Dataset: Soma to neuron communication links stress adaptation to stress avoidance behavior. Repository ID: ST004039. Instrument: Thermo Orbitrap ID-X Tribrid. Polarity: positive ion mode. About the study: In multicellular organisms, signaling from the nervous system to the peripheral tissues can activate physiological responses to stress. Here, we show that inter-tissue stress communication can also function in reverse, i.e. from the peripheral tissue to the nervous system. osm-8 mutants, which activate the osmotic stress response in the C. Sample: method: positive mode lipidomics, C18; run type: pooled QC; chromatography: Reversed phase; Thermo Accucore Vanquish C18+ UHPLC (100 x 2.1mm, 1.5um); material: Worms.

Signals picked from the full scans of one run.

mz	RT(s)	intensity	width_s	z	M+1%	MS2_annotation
272.1856	42	4.6e7	6	-	-	C14H26NO4+
346.2223	42	3.9e6	8	1	17	C17H32NO6+
291.1296	42	2.9e6	6	-	-	C10H19N4O6+
258.1812	45	2.7e6	8	1	15
266.1475	45	2.2e6	6	-	-
453.1673	46	1.7e7	6	1	26
274.1761	46	1.6e7	6	1	12	C12H24N3O4+
360.2380	46	6.2e6	11	1	20	C18H34NO6+
296.1581	46	5.1e6	6	-	-
338.1938	46	4.5e6	6	-	-
284.2067	46	2.3e6	9	-	-	C12H30NO6+
316.2118	48	2.3e8	6	1	17
485.3585	48	2.4e7	6	1	26	C26H49N2O6+
555.3639	48	3.9e6	9	1	29
867.3714	48	3.7e6	9	1	55
362.7590	48	2.1e6	8	2	48
474.2848	49	1.0e7	31	1	30	C27H40NO6+
547.2802	49	4.3e6	6	-	-
594.3060	49	3.7e6	6	1	37
393.2496	49	2.1e6	8	1	27
399.1549	49	1.8e6	8	1	27
474.2688	51	3.5e6	9	1	19
597.2959	51	2.5e6	5	-	-
251.1852	51	2.2e6	6	1	13
358.2587	52	5.7e6	11	1	22	C19H36NO5+
460.2542	52	2.1e6	17	-	-
342.2637	54	1.0e7	6	1	21	C19H36NO4+
353.2222	54	3.9e6	6	1	25	C22H29N2O2+
599.3900	55	2.6e7	12	1	35
384.7720	55	8.4e6	11	2	43
768.5365	55	4.8e6	11	1	51
300.1986	55	3.8e6	8	2	31
330.2274	55	3.0e6	6	-	-	C17H32NO5+
587.3115	57	7.4e6	8	1	35
619.2834	59	3.7e6	8	1	44
419.7744	62	1.8e6	11	2	72
430.2433	65	2.8e7	9	1	24
393.2859	65	6.2e6	9	1	24
462.2759	65	2.6e6	21	-	-
463.3642	65	2.4e6	11	1	27
421.3170	65	2.4e6	11	1	22
376.2593	66	2.6e6	11	1	19	C21H34N3O3+
460.2691	69	5.7e7	21	-	-	C26H38NO6+
502.3162	69	1.8e7	15	1	31
516.3317	69	4.1e6	15	1	43	C30H46NO6+
488.3005	69	3.5e6	15	1	33
415.2113	71	3.9e8	14	1	26
432.2378	71	2.2e8	12	1	26
846.4416	71	7.2e7	11	1	56
437.1931	71	1.4e7	21	1	30
458.2536	71	1.3e7	12	1	30	C26H36NO6+
281.1382	71	1.1e7	14	1	18	C15H21O5+
295.1174	71	5.2e6	14	1	17	C15H19O6+
397.2008	71	5.2e6	14	1	25	C24H29O5+
260.1214	71	3.6e6	9	1	20	C14H18N3S+
298.2011	71	2.5e6	6	-	-	C16H28NO4+
356.2794	71	2.2e6	8	1	18	CAR 13:1, C20H37NO4 [M+H]+
851.3971	72	1.4e7	14	1	56
270.3153	72	2.8e6	11	-	-
415.2297	72	2.4e6	8	-	-
413.2171	72	2.1e6	12	1	22
415.2258	72	2.1e6	14	-	-
415.1970	72	1.8e6	15	1	29
461.2726	74	1.7e7	21	-	-
314.3052	74	1.9e6	5	-	-	C19H40NO2+
473.2643	75	7.7e6	31	-	-
387.1930	78	2.4e6	9	1	24
526.3611	89	2.7e6	12	2	67
441.7878	91	3.6e6	12	2	50
556.2750	91	2.8e6	9	1	29	C27H42NO11+
484.2540	100	1.6e7	9	1	28
512.2853	100	2.8e6	9	1	27
882.5683	109	3.5e6	15	1	57
542.3239	110	1.6e7	12	1	31	LPC 20:5, C28H48NO7P [M+H]+
500.2771	110	3.4e6	9	1	27	LPE 20:5, C25H42NO7P [M+H]+
713.4215	116	6.0e6	9	1	42
518.3238	116	3.4e6	14	1	31	LPC 18:3, C26H48NO7P [M+H]+
270.2427	129	2.4e6	12	1	19
279.1590	132	2.9e7	12	1	17
301.1409	132	1.7e7	12	1	18
288.2896	132	3.9e6	9	1	20
324.2168	132	2.2e6	14	1	18	C18H30NO4+
494.3240	132	2.1e6	9	1	30
544.3396	133	4.2e6	21	1	34	LPC 20:4, C28H50NO7P [M+H]+
482.3240	144	5.7e6	11	1	24
478.2926	147	5.6e6	8	1	26
520.3395	150	1.0e7	11	1	28	LPC 18:2, C26H50NO7P [M+H]+
412.3420	159	2.7e6	9	1	28	CAR 17:1, C24H45NO4 [M+H]+
284.2584	164	7.8e6	12	1	18	NAE 15:1, C17H33NO2 [M+H]+
583.3770	165	2.6e6	15	2	68
466.2927	167	3.7e6	8	1	26	LPE 17:1, C22H44NO7P [M+H]+
508.3396	171	2.0e7	9	1	27
546.3553	171	3.8e6	11	1	30	LPC 20:3, C28H52NO7P [M+H]+
466.2927	180	3.1e6	8	1	25	LPE 17:1, C22H44NO7P [M+H]+
574.3194	180	2.4e6	17	1	34	C32H48NO6S+
602.3508	182	1.9e6	17	1	42
426.3578	183	3.5e6	9	1	25	C25H48NO4+
496.3398	186	2.8e6	9	1	28	LPC 16:0, C24H50NO7P [M+H]+
583.3770	188	3.2e6	8	2	74
480.3083	194	2.8e7	8	1	25	LPE 18:1, C23H46NO7P [M+H]+
996.6002	194	2.5e6	8	1	56
522.3553	196	2.9e7	9	1	29	LPC 18:1, C26H52NO7P [M+H]+
498.8038	196	3.2e6	8	2	62
544.3373	196	1.8e6	9	1	27	LPC 18:1, C26H52NO7P [M+Na]+
529.3992	197	7.6e7	9	1	27
528.3930	197	4.6e6	9	-	-
454.2928	197	4.1e6	8	1	25	LPE 16:0, C21H44NO7P [M+H]+
551.3811	197	3.7e6	11	1	29
620.3920	205	3.9e6	14	1	34	C31H59NO9P+
480.3083	206	1.1e7	6	1	25	LPE 18:1, C23H46NO7P [M+H]+
487.3523	206	5.3e6	6	1	26
508.3032	208	5.4e6	6	1	26	C24H47NO8P+
399.3104	208	3.1e6	11	1	25
850.5425	209	3.2e6	8	1	53
510.3553	211	7.2e6	8	1	28
531.2741	212	3.1e6	8	1	36
576.3319	212	2.4e6	8	1	38
548.3005	212	2.1e6	9	1	37
468.3084	218	7.3e6	8	1	27	LPE 17:0, C22H46NO7P [M+H]+
440.3734	220	5.3e6	6	1	29	CAR 19:1, C26H49NO4 [M+H]+
809.5396	220	2.2e6	14	2	79
662.4392	223	2.2e6	11	1	43
654.3318	224	4.4e7	6	1	36
637.3052	224	8.5e6	6	1	34
682.3632	224	6.8e6	8	1	42
724.4101	224	4.4e6	8	1	38
476.3582	224	4.0e6	8	1	24	C25H50NO7+
680.3474	224	3.8e6	6	1	41
686.4390	224	3.2e6	11	1	40
441.3210	224	3.2e6	8	1	28
738.4258	224	2.4e6	6	1	49
504.3895	224	2.3e6	6	1	29
1290.6303	224	2.3e6	5	1	67
459.3316	224	1.9e6	6	1	28
481.3135	224	1.8e6	8	-	-	C25H46NaO7+
494.3241	226	3.5e6	6	1	28
536.3709	227	2.5e7	6	1	31	LPC 19:1, C27H54NO7P [M+H]+
430.3889	227	5.1e6	8	1	24
724.9662	227	4.2e6	14	2	82
303.2318	227	3.5e6	6	1	22
640.3929	229	4.5e6	6	2	72
634.4078	229	3.2e6	9	1	39
494.3241	235	4.2e6	6	1	29
524.3710	240	4.1e6	6	1	28	LPC 18:0, C26H54NO7P [M+H]+
326.3417	243	4.4e6	6	1	20	C21H44NO+
518.3687	246	1.1e7	8	1	29
546.4001	246	3.4e6	8	1	34
523.3240	246	2.3e6	6	1	30
482.3240	247	9.5e6	6	1	25
858.5273	250	2.4e6	11	1	52
866.5552	255	2.9e6	15	2	103
781.9820	256	2.9e6	8	2	91
466.3292	269	9.5e6	8	1	25	C23H48NO6P [M+H]+
468.3447	275	7.4e6	6	1	24
382.3679	276	1.8e6	6	-	-	NAE 22:1, C24H47NO2 [M+H]+
923.5711	288	2.2e6	8	2	105
413.2662	293	3.1e6	18	1	29
540.4985	319	1.8e6	6	1	39	C33H66NO4+
391.2842	328	1.2e7	58	1	26
436.3420	328	4.3e6	55	1	28	C26H46NO4+
357.2999	328	2.1e6	8	1	20	C21H41O4+
838.5589	329	3.1e6	9	1	53
798.5067	329	2.5e6	9	1	50
802.5592	334	1.9e6	17	1	48
371.3154	337	6.4e6	8	1	25	Di(2-ethylhexyl) adipate, C22H42O4 [M+H]+
416.3733	337	2.3e6	9	1	28
774.5066	345	2.7e6	12	1	48	PC 36:8, C44H72NO8P [M+H]+
812.5222	358	8.6e6	9	1	54
816.5748	358	2.1e6	17	1	48
800.5222	366	3.8e7	9	1	50	C46H74NO8P [M+H]+
822.5041	366	2.7e6	9	1	52	C46H74NNaO8P+
750.5066	372	1.8e6	12	1	44	C42H72NO8P [M+H]+
788.5223	381	3.2e6	9	1	50
776.5222	389	9.2e6	12	1	52	C44H74NO8P [M+H]+
885.5939	392	1.9e6	15	1	27
848.5192	393	6.7e6	15	1	53
814.5378	395	3.0e6	11	1	50
826.5891	395	1.9e6	12	1	54
826.5377	396	2.9e8	11	1	52	C48H77NO8P+
884.5907	399	3.3e6	15	-	-
1365.9565	399	2.8e6	6	1	91
540.4257	401	9.4e6	6	1	35
801.5522	407	3.5e6	9	-	-
812.5219	412	1.9e6	8	1	52	C47H75NO8P+
814.5376	413	8.7e6	9	1	54
784.4910	421	2.6e6	9	1	59	C45H71NO8P+
802.5377	422	1.1e8	11	1	51
824.5195	422	4.8e6	18	1	57	C46H76NO8P [M+Na]+
860.5907	422	2.5e6	11	1	57
764.5221	424	9.1e6	9	1	51	C43H75NO8P+
440.4096	425	1.4e7	8	1	29	C27H54NO3+
790.5377	431	1.4e7	11	1	50	C45H77NO8P+
828.5535	437	1.4e8	11	1	53	C48H78NO8P [M+H]+
850.5351	437	5.8e6	14	1	53	C48H78NO8P [M+Na]+
886.6065	437	3.1e6	11	1	56
397.4038	441	1.0e7	8	1	30	C26H53O2+
379.3933	441	3.4e6	8	1	31	C26H51O+
740.5224	445	6.3e6	20	1	43	C41H75NO8P+
900.5592	445	2.5e6	8	1	51	C47H83NO13P+
752.5220	447	3.0e7	9	1	45	C42H75NO8P+
760.4908	450	2.4e6	8	1	50	C43H71NO8P+
778.5376	457	3.7e7	14	1	48	C44H76NO8P [M+H]+
816.5536	457	6.3e6	12	1	52	C47H79NO8P+
828.5533	459	1.1e8	9	1	54	C48H78NO8P [M+H]+
728.5223	459	3.2e6	11	1	42	C40H75NO8P+
850.5350	460	4.2e6	12	1	53	C48H78NO8P [M+Na]+
886.6063	460	2.3e6	12	1	56
786.5067	468	2.7e6	8	1	54	C45H73NO8P+
792.5537	474	3.6e6	9	1	52	C45H79NO8P+
728.5223	475	4.2e6	9	1	42	C40H75NO8P+
862.6065	475	2.8e6	12	1	48
826.5352	477	5.0e6	17	1	57	C46H78NO8P [M+Na]+
804.5532	482	1.7e8	14	1	52	C46H79NO8P+
830.5688	482	1.3e7	11	1	57
766.5377	485	1.1e8	9	1	47
716.5224	485	4.1e6	14	1	47	C39H74NO8P [M+H]+
788.5199	486	4.0e6	9	1	44
824.5912	486	1.8e6	8	1	49
754.5377	489	1.2e7	11	1	47
413.3988	495	6.3e6	8	1	28	C26H53O3+
790.5381	501	2.7e6	9	1	50
888.6222	506	2.5e6	15	1	55
830.5691	509	1.0e8	12	1	54
852.5506	509	3.9e6	15	1	50
704.5225	509	3.4e6	11	1	45	PC 30:1, C38H74NO8P [M+H]+
762.5066	514	4.1e6	8	1	45	PE 38:7, C43H72NO8P [M+H]+
742.5379	515	1.9e7	11	1	45	C41H76NO8P [M+H]+
568.4571	515	5.2e6	8	1	33	C33H62NO6+
724.4912	518	2.8e6	8	1	43	PE 35:5, C40H70NO8P [M+H]+
754.5380	520	6.3e6	9	1	45
780.5534	524	2.7e7	36	1	49	C44H78NO8P [M+H]+
806.5688	529	4.7e7	11	1	51	C46H81NO8P+
792.5534	532	1.7e8	11	1	49	C45H79NO8P+
814.5352	532	4.2e6	15	1	49	C45H78NO8P [M+Na]+
689.5590	533	3.3e6	8	1	42
850.6064	533	1.9e6	15	1	51
830.5691	535	9.8e6	11	1	57
730.5380	538	1.8e7	9	1	45	C40H77NO8P+
818.5691	538	6.4e6	12	1	51	C47H80NO8P [M+H]+
692.5225	538	2.5e6	8	1	42	PC 29:0, C37H74NO8P [M+H]+
788.5224	544	1.9e6	11	1	52	C45H75NO8P+
768.5535	547	2.8e7	11	1	47
756.5536	552	2.7e7	9	1	46	PC 34:3, C42H78NO8P [M+H]+
718.5380	552	8.3e6	11	1	43
778.5371	552	3.2e6	11	1	52
902.5750	555	3.6e6	9	1	55	PI 38:5, C47H81O13P [M+NH4]+
832.5844	561	2.6e7	9	1	53	C48H82NO8P [M+H]+
730.5380	561	8.1e6	8	1	45	C40H77NO8P+
468.4410	561	4.9e6	8	1	33
795.5728	562	2.8e6	27	1	28
768.5533	564	3.9e7	9	1	46
425.4352	564	2.8e6	9	1	34	C28H57O2+
780.5532	565	4.3e7	9	1	48	C44H78NO8P [M+H]+
750.5068	567	2.5e6	8	1	50	PE 37:6, C42H72NO8P [M+H]+
806.5297	570	2.3e6	11	1	39
806.5687	571	2.9e8	11	1	51	C46H81NO8P+
828.5509	573	4.9e6	18	1	49	C46H80NO8P [M+Na]+
864.6218	574	2.0e6	24	1	58
782.5692	579	5.5e7	18	1	48
744.5537	582	4.9e7	9	1	44	C41H78NO8P [M+H]+
794.5690	582	4.4e7	9	1	49	C45H80NO8P [M+H]+
706.5381	582	4.9e6	9	1	41	C38H76NO8P [M+H]+
759.5873	582	2.9e6	9	1	48
718.5380	588	8.3e6	8	1	45
820.5850	588	2.0e6	11	1	47	C47H82NO8P [M+H]+
804.5511	588	1.9e6	20	1	48
832.5848	594	3.0e7	14	1	51	C48H82NO8P [M+H]+
792.5536	594	6.8e6	9	1	51
770.5695	596	3.7e6	9	1	49	C43H80NO8P [M+H]+
732.5540	597	3.6e6	9	1	44
744.5537	603	3.8e7	11	1	46	C41H78NO8P [M+H]+
738.5067	603	1.5e7	8	1	44	PE 36:5, C41H72NO8P [M+H]+
756.5535	603	8.4e6	12	1	47	C42H78NO8P [M+H]+
782.5692	608	5.2e7	11	1	48
764.5221	610	2.4e7	9	1	47	PE 38:6, C43H74NO8P [M+H]+
852.6221	613	1.8e6	12	1	54
794.5692	614	7.1e7	11	1	50	C45H80NO8P [M+H]+
816.5510	614	2.1e6	12	1	54	C45H80NNaO8P+
678.5093	616	3.8e6	9	1	46
770.5692	617	2.5e7	12	1	50	C43H80NO8P [M+H]+
702.5069	622	3.6e6	9	1	42	PE 33:2, C38H72NO8P [M+H]+
808.5847	625	9.9e7	11	1	51
830.5667	626	4.3e6	11	1	51
866.6380	626	2.9e6	12	1	53
676.4911	629	2.4e6	9	1	42	PE 31:1, C36H70NO8P [M+H]+
441.4302	632	1.8e6	8	1	33	C28H57O3+
792.5512	634	3.6e6	14	1	53
770.5691	635	1.2e8	11	1	48	C43H80NO8P [M+H]+
732.5537	635	3.1e7	14	1	44
794.5693	635	1.6e7	11	1	51	C45H80NO8P [M+H]+
828.6223	635	2.1e6	14	1	48
738.6468	638	2.3e7	9	1	44
714.5071	643	4.5e6	8	1	42	PE 34:3, C39H72NO8P [M+H]+
702.5071	644	2.5e6	9	1	45	PE 33:2, C38H72NO8P [M+H]+
740.5228	647	5.2e6	9	1	47	C41H75NO8P+
758.5693	649	4.6e7	11	1	47	C42H81NO8P+
780.5516	649	2.0e6	12	1	49	C42H80NO8P [M+Na]+
834.6005	650	1.3e7	11	1	53	PC 40:6, C48H84NO8P [M+H]+
752.5224	654	1.9e7	9	1	45	PE 37:5, C42H74NO8P [M+H]+
782.5696	657	6.8e6	8	1	52
830.5668	658	2.2e6	9	1	54
808.5851	660	4.9e7	9	1	50
586.4386	660	2.0e6	8	1	40
820.5847	664	1.5e8	11	1	53	C47H82NO8P [M+H]+
842.5664	666	4.1e6	14	1	56	C47H82NO8P [M+Na]+
766.5381	667	3.9e6	9	1	48	PE 38:5, C43H76NO8P [M+H]+
878.6379	667	2.6e6	15	1	55
818.5670	672	1.8e6	9	1	42
796.5849	673	3.7e7	12	1	49	C45H82NO8P [M+H]+
758.5692	675	2.9e7	9	1	46	C42H81NO8P+
720.5540	676	3.9e6	9	1	38	C39H79NO8P+
752.5224	678	9.0e6	9	1	48	PE 37:5, C42H74NO8P [M+H]+
728.5227	678	3.0e6	12	1	42
690.5069	679	4.1e6	18	1	45
784.5847	681	1.3e8	11	1	50
746.5694	684	3.5e7	14	1	47	C41H80NO8P [M+H]+
842.6379	685	2.3e6	15	1	45
806.5673	687	4.4e6	17	1	52
716.5227	692	3.6e6	11	1	45	PE 34:2, C39H74NO8P [M+H]+
758.5692	695	9.0e7	9	1	46	C42H81NO8P+
780.5513	695	3.4e6	12	1	48
728.5227	695	3.4e6	11	1	44
816.6226	695	2.3e6	12	1	49
822.6007	696	3.0e6	24	1	56	C47H85NO8P+
772.5848	699	1.2e7	9	1	50	C43H82NO8P [M+H]+
740.5229	699	2.4e6	9	1	46	PE 36:4, C41H74NO8P [M+H]+
766.5380	702	3.0e6	9	1	47	PE 38:5, C43H76NO8P [M+H]+
469.4979	704	3.4e6	8	1	33	C31H65O2+
796.5848	705	2.5e7	11	1	49	C45H83NO8P+
658.5983	705	3.6e6	9	1	43
613.5401	707	1.2e7	9	1	39	C37H73O6+
834.6005	707	1.1e7	9	1	52	C48H85NO8P+
778.5380	707	3.6e6	9	1	49	C44H77NO8P+
770.5692	707	2.3e6	9	1	42	C43H81NO8P+
630.5669	708	2.8e6	9	1	44	C37H76NO6+
753.6130	711	1.3e8	11	1	43
808.5846	711	2.5e7	11	1	51
752.6069	711	8.5e6	9	-	-
775.5949	713	3.6e6	12	1	46
754.5381	713	3.1e6	11	1	49
811.6662	713	2.0e6	14	1	47
810.6006	720	5.3e7	11	1	52	C46H85NO8P+
716.5224	720	7.5e6	9	1	42	C39H75NO8P+
832.5824	720	1.9e6	14	1	46	C46H84NO8P [M+Na]+
678.5068	720	1.8e6	8	1	41	PE 31:0, C36H72NO8P [M+H]+
822.6002	723	3.1e7	11	1	52	C47H85NO8P+
742.5380	725	1.4e7	9	1	44	PE 36:3, C41H76NO8P [M+H]+
704.5226	727	3.9e6	17	1	38	PE 33:1, C38H74NO8P [M+H]+
734.5695	730	7.4e6	11	1	44
796.5856	733	2.3e6	11	1	48	C45H82NO8P [M+H]+
746.5694	736	1.2e7	9	1	46	C41H80NO8P [M+H]+
716.5225	739	5.4e6	11	1	47	PE 34:2, C39H74NO8P [M+H]+
772.5846	742	1.7e8	11	1	48	C43H82NO8P [M+H]+
794.5667	743	5.0e6	15	1	51
630.5668	745	4.0e6	9	1	42	C37H76NO6+
830.6380	745	3.4e6	18	1	51
483.4772	745	1.9e6	9	1	35
836.6161	748	2.6e6	11	1	52
754.5383	749	3.3e6	9	1	46	C42H77NO8P+
766.5381	755	2.4e7	11	1	47	PE 38:5, C43H76NO8P [M+H]+
806.6058	757	2.3e6	9	1	55	C47H84NO7P [M+H]+
760.5852	760	5.1e6	20	-	-	PC 34:1, C42H82NO8P [M+H]+
822.6007	762	3.0e7	9	1	52	C47H85NO8P+
742.5384	762	2.4e6	9	1	47	PE 36:3, C41H76NO8P [M+H]+
768.5539	766	3.6e6	11	1	46
836.6161	768	2.6e6	11	1	52
780.5535	768	2.0e6	9	1	49	C44H79NO8P+
758.5695	771	3.0e6	11	1	48	C42H80NO8P [M+H]+
810.6006	772	7.1e6	11	1	52	C46H84NO8P [M+H]+
730.5382	774	9.9e6	11	1	44	PE 35:2, C40H76NO8P [M+H]+
692.5226	774	2.4e6	9	1	40	PE 32:0, C37H74NO8P [M+H]+
792.5902	777	2.3e6	9	1	46
820.5825	781	2.7e6	11	1	49	C45H84NNaO8P+
856.6535	781	2.2e6	8	1	50
798.6004	783	5.8e7	9	1	51	C45H85NO8P+
704.5225	783	6.2e6	9	1	43
760.5847	786	3.2e7	14	1	46	C42H82NO8P [M+H]+
730.5381	787	9.7e6	11	1	47	PE 35:2, C40H76NO8P [M+H]+
786.6003	790	1.4e8	15	1	50	C44H85NO8P+
808.5823	793	3.8e6	20	1	51	C44H84NNaO8P+
844.6534	795	3.0e6	17	1	47
742.5383	798	3.1e6	9	1	45	PE 36:3, C41H76NO8P [M+H]+
794.6057	807	4.5e6	11	1	52	PC O-38:5, C46H84NO7P [M+H]+
780.5539	807	2.3e6	9	1	48	C44H79NO8P+
810.6008	812	4.5e6	9	1	49	PC 38:4, C46H84NO8P [M+H]+
756.5538	815	3.0e6	9	1	45	PE 37:3, C42H78NO8P [M+H]+
848.6163	816	3.3e6	9	1	54	C49H87NO8P+
760.5850	818	7.1e6	11	1	49	C42H82NO8P [M+H]+
768.5537	818	4.6e6	11	1	49
772.5851	818	3.8e6	9	1	45	C43H82NO8P [M+H]+
786.6003	819	2.5e7	23	-	-	C44H85NO8P+
812.6160	819	2.2e7	9	1	50	C46H86NO8P [M+H]+
644.5250	821	2.4e6	9	1	43	C40H66O5 [M+NH4]+
824.6161	824	3.3e7	11	1	53	C47H86NO8P [M+H]+
750.5428	829	1.7e7	9	1	48
756.5536	830	3.6e6	9	1	46	PE 37:3, C42H78NO8P [M+H]+
780.5535	833	1.9e6	9	1	51	PE 39:5, C44H78NO8P [M+H]+
718.5379	835	1.1e7	14	1	45	PE 34:1, C39H76NO8P [M+H]+
748.5847	835	6.1e6	9	1	46	C41H82NO8P [M+H]+
744.5537	836	2.3e7	9	1	45	C41H79NO8P+
